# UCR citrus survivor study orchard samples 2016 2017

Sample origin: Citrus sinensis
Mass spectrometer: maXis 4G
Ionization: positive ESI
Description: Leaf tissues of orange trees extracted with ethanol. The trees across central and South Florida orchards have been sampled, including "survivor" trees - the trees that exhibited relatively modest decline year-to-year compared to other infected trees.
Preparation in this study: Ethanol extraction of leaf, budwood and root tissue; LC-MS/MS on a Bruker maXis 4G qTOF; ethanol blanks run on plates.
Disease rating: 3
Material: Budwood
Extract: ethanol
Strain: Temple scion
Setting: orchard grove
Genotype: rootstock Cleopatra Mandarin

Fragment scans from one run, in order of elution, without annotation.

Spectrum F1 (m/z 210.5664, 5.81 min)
84.957; 14 / 125.983; 17 / 176.040; 54 / 185.047; 86 /
186.962; 17 / 187.038; 17 / 194.052; 100 / 195.054; 19 /
197.057; 57 / 208.063; 83

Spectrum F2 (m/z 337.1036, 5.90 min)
112.990; 7 / 185.135; 7 / 228.923; 8 / 276.903; 8 /
298.363; 9 / 301.906; 9 / 315.914; 8 / 316.976; 9 /
328.024; 8 / 337.100; 100

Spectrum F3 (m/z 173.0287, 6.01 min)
78.995; 17 / 84.960; 16 / 122.017; 8 / 132.002; 36 /
148.013; 8 / 150.012; 100 / 152.000; 16 / 157.070; 8 /
161.007; 12

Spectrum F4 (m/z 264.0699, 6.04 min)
117.998; 55 / 132.050; 45 / 133.065; 52 / 211.200; 50 /
233.804; 56 / 235.255; 48 / 241.064; 75 / 244.029; 89 /
250.028; 62 / 264.069; 100

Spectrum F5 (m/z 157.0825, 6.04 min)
90.975; 8 / 97.006; 7 / 106.991; 6 / 120.950; 6 /
125.000; 16 / 132.978; 8 / 133.981; 18 / 142.983; 25 /
147.023; 8 / 157.083; 100

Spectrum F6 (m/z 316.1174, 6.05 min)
85.063; 8 / 149.058; 19 / 185.091; 8 / 233.122; 8 /
233.953; 8 / 256.061; 9 / 286.069; 45 / 287.074; 20 /
301.091; 12 / 316.113; 100

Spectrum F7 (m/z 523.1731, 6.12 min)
265.083; 100 / 266.087; 13 / 268.216; 2 / 281.078; 13 /
282.071; 3 / 298.096; 2 / 299.086; 5 / 306.115; 2 /
457.337; 2 / 507.497; 2

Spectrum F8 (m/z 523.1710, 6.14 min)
229.066; 14 / 259.101; 19 / 265.085; 100 / 281.072; 16 /
299.090; 15 / 390.810; 11 / 451.831; 15 / 465.858; 15 /
507.501; 22 / 509.999; 15

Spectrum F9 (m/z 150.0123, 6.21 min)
83.010; 5 / 89.058; 11 / 122.017; 32 / 126.968; 11 /
132.007; 16 / 138.950; 14 / 150.014; 100

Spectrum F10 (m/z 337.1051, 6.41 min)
112.998; 11 / 239.936; 13 / 262.918; 11 / 269.912; 7 /
271.020; 8 / 280.842; 7 / 312.390; 9 / 313.930; 9 /
335.182; 8 / 337.108; 100

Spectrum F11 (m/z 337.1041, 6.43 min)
179.966; 8 / 180.088; 7 / 200.880; 9 / 252.939; 9 /
258.904; 9 / 276.916; 12 / 299.047; 9 / 308.905; 19 /
335.272; 8 / 337.107; 100

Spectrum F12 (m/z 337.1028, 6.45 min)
183.134; 7 / 190.989; 7 / 194.905; 7 / 243.104; 9 /
252.868; 10 / 278.987; 9 / 308.909; 11 / 309.917; 8 /
335.232; 10 / 337.102; 100

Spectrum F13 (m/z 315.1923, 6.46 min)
138.926; 6 / 149.057; 11 / 150.060; 5 / 180.949; 5 /
230.901; 6 / 276.911; 6 / 278.918; 5 / 289.908; 7 /
293.015; 7 / 315.190; 100

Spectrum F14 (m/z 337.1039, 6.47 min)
249.992; 10 / 279.898; 10 / 297.124; 11 / 308.909; 12 /
317.189; 13 / 318.932; 10 / 322.027; 10 / 322.056; 11 /
330.926; 11 / 337.101; 100

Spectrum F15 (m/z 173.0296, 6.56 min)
103.997; 9 / 105.032; 9 / 116.001; 11 / 122.013; 7 /
126.998; 6 / 131.005; 9 / 132.002; 20 / 133.973; 7 /
149.939; 4 / 150.012; 100

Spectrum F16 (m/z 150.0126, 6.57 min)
120.051; 11 / 122.005; 10 / 123.110; 4 / 128.016; 11 /
131.999; 26 / 133.157; 7 / 135.097; 8 / 140.952; 7 /
146.032; 7 / 150.012; 100

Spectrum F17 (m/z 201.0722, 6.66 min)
106.990; 23 / 149.132; 24 / 171.099; 32 / 176.967; 71 /
176.985; 44 / 178.055; 25 / 180.973; 29 / 187.059; 83 /
198.056; 40 / 201.074; 100

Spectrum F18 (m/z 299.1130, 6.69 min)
169.082; 15 / 185.009; 18 / 187.098; 27 / 194.957; 15 /
203.021; 14 / 221.050; 14 / 245.166; 14 / 270.088; 25 /
279.076; 18 / 299.113; 100

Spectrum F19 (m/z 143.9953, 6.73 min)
75.028; 16 / 84.959; 34 / 104.000; 10 / 122.018; 100 /
125.986; 12 / 143.996; 36

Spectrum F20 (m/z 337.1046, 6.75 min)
167.143; 17 / 290.891; 14 / 292.899; 12 / 307.899; 17 /
312.918; 20 / 312.985; 12 / 321.973; 12 / 331.917; 16 /
335.121; 42 / 337.105; 100

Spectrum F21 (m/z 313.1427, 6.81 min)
88.908; 21 / 147.081; 16 / 173.063; 16 / 232.937; 19 /
275.165; 16 / 279.922; 16 / 283.332; 19 / 292.140; 19 /
293.210; 22 / 313.139; 100

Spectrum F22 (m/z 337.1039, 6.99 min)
177.977; 10 / 221.926; 10 / 253.867; 9 / 290.895; 11 /
291.907; 15 / 300.895; 11 / 312.884; 11 / 312.930; 12 /
335.041; 11 / 337.105; 100

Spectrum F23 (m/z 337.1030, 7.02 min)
137.136; 7 / 225.227; 7 / 258.855; 8 / 271.938; 7 /
279.941; 10 / 284.974; 13 / 288.005; 10 / 312.911; 10 /
327.869; 9 / 337.102; 100

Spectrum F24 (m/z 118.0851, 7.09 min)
76.953; 4 / 96.993; 3 / 99.000; 12 / 118.085; 100

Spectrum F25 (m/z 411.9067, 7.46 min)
329.879; 23 / 334.861; 18 / 367.188; 18 / 368.865; 34 /
368.893; 22 / 370.879; 43 / 382.874; 25 / 388.894; 100 /
388.929; 21 / 395.820; 18

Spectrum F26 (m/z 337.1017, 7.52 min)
242.908; 10 / 250.946; 19 / 267.039; 14 / 273.010; 14 /
276.205; 13 / 289.871; 14 / 311.898; 10 / 312.926; 28 /
314.924; 11 / 337.101; 100

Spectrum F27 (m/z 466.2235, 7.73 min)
126.056; 16 / 136.932; 34 / 190.963; 16 / 331.083; 26 /
358.364; 17 / 415.214; 26 / 443.164; 16 / 443.210; 100 /
447.189; 28 / 457.186; 20

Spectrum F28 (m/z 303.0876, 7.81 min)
169.041; 15 / 258.911; 16 / 260.054; 21 / 262.073; 25 /
269.923; 14 / 271.079; 100 / 271.129; 13 / 280.089; 58 /
289.093; 61 / 299.896; 16

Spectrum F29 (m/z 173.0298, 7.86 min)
130.964; 7 / 150.013; 100 / 150.940; 7 / 161.993; 11

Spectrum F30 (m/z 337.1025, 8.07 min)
185.979; 9 / 193.962; 7 / 276.907; 13 / 279.197; 8 /
294.914; 13 / 303.967; 10 / 307.908; 11 / 308.908; 31 /
314.925; 9 / 337.105; 100

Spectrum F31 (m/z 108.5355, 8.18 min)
96.009; 97 / 98.013; 100 / 105.017; 93 / 105.856; 51 /
107.024; 33

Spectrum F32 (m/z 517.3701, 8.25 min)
293.900; 8 / 332.378; 5 / 333.396; 5 / 390.809; 5 /
420.165; 7 / 442.835; 5 / 450.161; 6 / 498.494; 7 /
514.388; 11 / 517.367; 100

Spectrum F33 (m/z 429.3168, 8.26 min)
136.920; 7 / 261.074; 6 / 301.077; 7 / 312.382; 6 /
328.372; 7 / 336.885; 6 / 360.365; 7 / 382.868; 7 /
398.860; 6 / 429.317; 100

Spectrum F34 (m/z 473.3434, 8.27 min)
229.089; 11 / 319.745; 13 / 342.350; 10 / 359.184; 11 /
371.851; 11 / 373.788; 12 / 376.868; 12 / 397.489; 10 /
449.811; 12 / 473.348; 100

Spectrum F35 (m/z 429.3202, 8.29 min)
230.934; 9 / 253.823; 11 / 307.849; 8 / 310.913; 10 /
330.356; 9 / 359.178; 9 / 397.830; 9 / 404.729; 8 /
410.849; 9 / 429.319; 100

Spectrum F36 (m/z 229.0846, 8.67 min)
143.080; 8 / 175.037; 9 / 185.060; 11 / 186.957; 10 /
187.036; 9 / 190.058; 9 / 211.981; 10 / 213.990; 9 /
214.064; 23 / 229.083; 100

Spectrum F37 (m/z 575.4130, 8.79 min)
81.067; 3 / 327.824; 3 / 336.919; 3 / 397.890; 3 /
480.319; 5 / 488.124; 4 / 515.365; 4 / 520.111; 4 /
547.826; 4 / 575.412; 100

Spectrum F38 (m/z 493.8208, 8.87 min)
220.931; 4 / 272.897; 5 / 308.148; 4 / 338.791; 4 /
344.220; 5 / 370.862; 5 / 414.871; 4 / 417.816; 4 /
431.295; 4 / 493.819; 100

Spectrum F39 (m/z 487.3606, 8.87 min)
86.097; 9 / 122.103; 8 / 241.933; 7 / 387.877; 7 /
414.856; 8 / 449.974; 8 / 467.830; 10 / 482.884; 10 /
485.839; 12 / 487.359; 100

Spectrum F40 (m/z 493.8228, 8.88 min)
243.150; 4 / 272.856; 4 / 366.741; 8 / 369.870; 5 /
378.384; 4 / 432.282; 4 / 437.822; 5 / 453.281; 4 /
479.827; 6 / 493.819; 100

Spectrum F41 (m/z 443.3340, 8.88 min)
158.963; 8 / 280.933; 7 / 344.057; 6 / 346.884; 7 /
365.184; 8 / 366.870; 8 / 379.865; 7 / 403.197; 8 /
408.840; 7 / 443.335; 100

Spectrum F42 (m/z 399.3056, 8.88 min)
149.059; 9 / 232.939; 17 / 272.931; 9 / 308.909; 10 /
327.277; 11 / 327.321; 8 / 331.840; 13 / 340.113; 12 /
353.388; 9 / 399.307; 100

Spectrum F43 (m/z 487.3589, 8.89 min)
86.095; 18 / 263.054; 12 / 314.887; 14 / 333.893; 13 /
411.862; 16 / 424.800; 13 / 428.852; 14 / 446.865; 12 /
464.880; 29 / 487.358; 100

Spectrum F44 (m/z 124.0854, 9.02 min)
74.931; 4 / 84.960; 15 / 102.013; 6 / 102.967; 6 /
109.049; 7 / 115.962; 3 / 120.976; 4 / 124.087; 100

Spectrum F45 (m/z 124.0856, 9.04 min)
83.059; 4 / 84.957; 22 / 84.974; 5 / 102.974; 3 /
107.060; 2 / 124.085; 100

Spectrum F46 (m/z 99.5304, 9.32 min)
87.004; 55 / 88.005; 62 / 96.009; 53 / 97.013; 86 /
98.007; 100

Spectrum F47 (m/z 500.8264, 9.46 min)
103.070; 9 / 201.973; 11 / 311.200; 11 / 372.772; 9 /
373.737; 16 / 380.199; 10 / 402.124; 9 / 436.829; 10 /
498.289; 9 / 500.828; 100

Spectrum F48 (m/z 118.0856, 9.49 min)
116.968; 22 / 117.077; 4 / 117.913; 4 / 117.959; 11 /
118.086; 100

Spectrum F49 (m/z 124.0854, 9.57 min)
83.051; 4 / 84.039; 3 / 84.961; 4 / 100.032; 4 /
109.036; 3 / 124.086; 100

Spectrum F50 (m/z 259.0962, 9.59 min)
205.053; 17 / 216.930; 16 / 228.932; 15 / 228.968; 17 /
229.046; 25 / 243.072; 13 / 246.167; 13 / 252.948; 16 /
253.954; 16 / 259.099; 100

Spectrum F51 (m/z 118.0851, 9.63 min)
110.922; 5 / 118.083; 100

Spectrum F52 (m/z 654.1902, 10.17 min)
493.129; 18 / 494.156; 40 / 506.113; 26 / 507.118; 17 /
520.127; 17 / 522.134; 26 / 594.170; 100 / 595.172; 69 /
596.160; 42 / 654.189; 83

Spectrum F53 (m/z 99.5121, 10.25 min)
88.020; 67 / 92.949; 100 / 97.002; 76

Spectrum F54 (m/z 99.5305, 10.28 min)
88.006; 31 / 97.031; 100 / 98.001; 30

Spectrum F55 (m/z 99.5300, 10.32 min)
89.000; 19 / 97.010; 100 / 97.031; 28 / 98.011; 41

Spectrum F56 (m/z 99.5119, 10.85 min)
74.938; 49 / 76.932; 43 / 88.001; 77 / 88.999; 100 /
97.009; 100 / 97.025; 49 / 98.009; 89

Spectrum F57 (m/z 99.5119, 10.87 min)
74.936; 13 / 78.992; 13 / 88.005; 25 / 97.009; 100 /
98.002; 15

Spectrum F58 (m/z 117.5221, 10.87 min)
76.933; 45 / 93.946; 31 / 114.019; 100

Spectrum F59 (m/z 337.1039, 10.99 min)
121.028; 9 / 168.848; 10 / 310.212; 10 / 310.841; 10 /
311.880; 11 / 324.979; 9 / 330.911; 9 / 332.823; 10 /
335.210; 15 / 337.105; 100

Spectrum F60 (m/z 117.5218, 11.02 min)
94.943; 48 / 112.953; 88 / 115.964; 100

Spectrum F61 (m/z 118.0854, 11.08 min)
76.932; 14 / 118.085; 100

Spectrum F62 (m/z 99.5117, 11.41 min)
83.994; 91 / 88.000; 100 / 97.007; 58 / 98.006; 88

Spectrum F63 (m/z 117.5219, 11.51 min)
106.018; 100

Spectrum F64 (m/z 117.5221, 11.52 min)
76.933; 100 / 104.937; 29

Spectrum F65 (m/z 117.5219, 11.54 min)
77.934; 75 / 112.950; 100

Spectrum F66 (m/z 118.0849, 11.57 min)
76.933; 3 / 93.959; 4 / 96.941; 3 / 97.950; 3 /
100.037; 2 / 116.025; 4 / 118.085; 100

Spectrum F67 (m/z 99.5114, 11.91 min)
88.004; 100 / 92.949; 20 / 97.008; 81 / 98.003; 29

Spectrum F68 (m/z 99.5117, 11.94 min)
74.939; 13 / 97.008; 65 / 97.510; 16 / 99.513; 100

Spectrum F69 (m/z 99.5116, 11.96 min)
87.996; 14 / 92.948; 9 / 97.007; 29 / 99.511; 100

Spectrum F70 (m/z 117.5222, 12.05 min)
76.929; 100 / 95.010; 96

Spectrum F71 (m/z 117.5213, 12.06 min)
76.932; 56 / 100.039; 53 / 100.074; 100

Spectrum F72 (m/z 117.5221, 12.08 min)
94.943; 100 / 114.953; 63

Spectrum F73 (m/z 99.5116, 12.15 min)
82.065; 29 / 97.010; 100

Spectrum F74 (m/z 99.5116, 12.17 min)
88.006; 10 / 97.009; 100

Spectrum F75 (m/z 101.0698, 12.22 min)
98.009; 10 / 101.070; 100

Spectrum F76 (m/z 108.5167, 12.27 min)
95.508; 100 / 106.012; 35

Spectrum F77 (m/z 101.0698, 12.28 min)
97.028; 5 / 98.005; 8 / 101.069; 100

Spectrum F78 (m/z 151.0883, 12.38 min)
82.946; 5 / 83.061; 7 / 106.080; 8 / 110.058; 13 /
112.015; 14 / 124.076; 8 / 151.085; 100

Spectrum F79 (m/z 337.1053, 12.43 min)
168.003; 15 / 168.030; 15 / 184.888; 8 / 223.143; 10 /
258.088; 5 / 306.870; 9 / 319.151; 12 / 320.822; 10 /
329.891; 8 / 337.105; 100

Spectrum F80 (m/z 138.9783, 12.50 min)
97.071; 30 / 114.091; 31 / 116.971; 100 / 117.141; 27 /
117.970; 15 / 138.981; 95

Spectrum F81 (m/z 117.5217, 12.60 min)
94.944; 100

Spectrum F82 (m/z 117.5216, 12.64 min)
76.932; 50 / 98.007; 100 / 104.937; 76 / 115.960; 47

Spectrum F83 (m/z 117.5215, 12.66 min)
76.931; 88 / 77.941; 96 / 100.038; 100

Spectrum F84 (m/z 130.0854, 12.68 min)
85.037; 22 / 87.093; 22 / 97.010; 60 / 106.013; 27 /
111.021; 100 / 113.040; 13 / 118.968; 92 / 120.024; 30 /
120.964; 14 / 130.085; 78

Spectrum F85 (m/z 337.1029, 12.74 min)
95.080; 12 / 159.117; 7 / 162.908; 7 / 181.875; 8 /
187.070; 7 / 190.899; 9 / 230.094; 13 / 319.657; 11 /
335.112; 12 / 337.102; 100

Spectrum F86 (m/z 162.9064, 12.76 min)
116.970; 20 / 117.057; 32 / 117.985; 30 / 121.076; 37 /
135.987; 31 / 137.966; 27 / 140.948; 22 / 145.075; 23 /
146.076; 17 / 162.905; 100

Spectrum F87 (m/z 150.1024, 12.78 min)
80.925; 4 / 84.043; 9 / 109.072; 6 / 133.074; 13 /
133.927; 11 / 140.076; 6 / 150.101; 100

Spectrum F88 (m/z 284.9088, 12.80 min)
80.949; 22 / 115.965; 21 / 228.894; 29 / 233.900; 29 /
235.897; 27 / 238.879; 40 / 243.886; 29 / 261.899; 100 /
263.892; 26 / 283.089; 21

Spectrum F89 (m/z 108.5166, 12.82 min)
97.010; 100 / 98.015; 100

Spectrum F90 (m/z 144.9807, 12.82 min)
116.972; 10 / 117.980; 8 / 119.976; 4 / 121.965; 100 /
133.961; 7 / 140.996; 4 / 144.983; 66

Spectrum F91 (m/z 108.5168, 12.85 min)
94.052; 26 / 99.505; 18 / 108.517; 100

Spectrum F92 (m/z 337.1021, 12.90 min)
139.112; 10 / 159.006; 12 / 188.897; 12 / 195.119; 11 /
200.954; 13 / 235.997; 11 / 271.847; 10 / 291.179; 11 /
321.314; 12 / 337.104; 100

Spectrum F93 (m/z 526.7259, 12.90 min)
80.948; 10 / 82.942; 19 / 188.903; 29 / 190.902; 100 /
208.915; 21 / 210.914; 11 / 216.066; 16 / 290.827; 12 /
316.292; 11 / 479.819; 19

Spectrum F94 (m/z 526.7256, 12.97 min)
106.037; 11 / 139.942; 11 / 162.908; 10 / 184.889; 27 /
190.901; 100 / 192.892; 10 / 233.013; 10 / 274.831; 11 /
294.959; 13 / 342.774; 18

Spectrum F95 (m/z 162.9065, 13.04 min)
116.966; 52 / 122.085; 52 / 135.071; 57 / 143.955; 74 /
162.909; 100

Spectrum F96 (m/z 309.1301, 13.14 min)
140.898; 10 / 149.078; 12 / 158.972; 10 / 179.099; 8 /
184.890; 14 / 189.125; 15 / 221.023; 12 / 240.919; 10 /
289.185; 9 / 309.130; 100

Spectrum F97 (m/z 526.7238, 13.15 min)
188.906; 9 / 188.998; 10 / 190.862; 8 / 190.901; 100 /
210.114; 12 / 272.128; 10 / 320.860; 8 / 342.768; 9 /
414.916; 8 / 478.732; 11

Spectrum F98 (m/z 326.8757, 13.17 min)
158.966; 31 / 233.897; 26 / 243.882; 26 / 261.897; 100 /
263.892; 38 / 279.901; 82 / 281.897; 31 / 284.907; 27 /
286.898; 38 / 297.106; 28

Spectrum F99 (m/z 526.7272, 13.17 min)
82.945; 11 / 107.968; 13 / 138.054; 11 / 190.902; 100 /
208.912; 60 / 209.913; 20 / 359.817; 12 / 494.777; 11 /
509.398; 15 / 523.598; 24

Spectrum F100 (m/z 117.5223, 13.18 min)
75.055; 70 / 76.931; 96 / 94.942; 100 / 113.012; 96
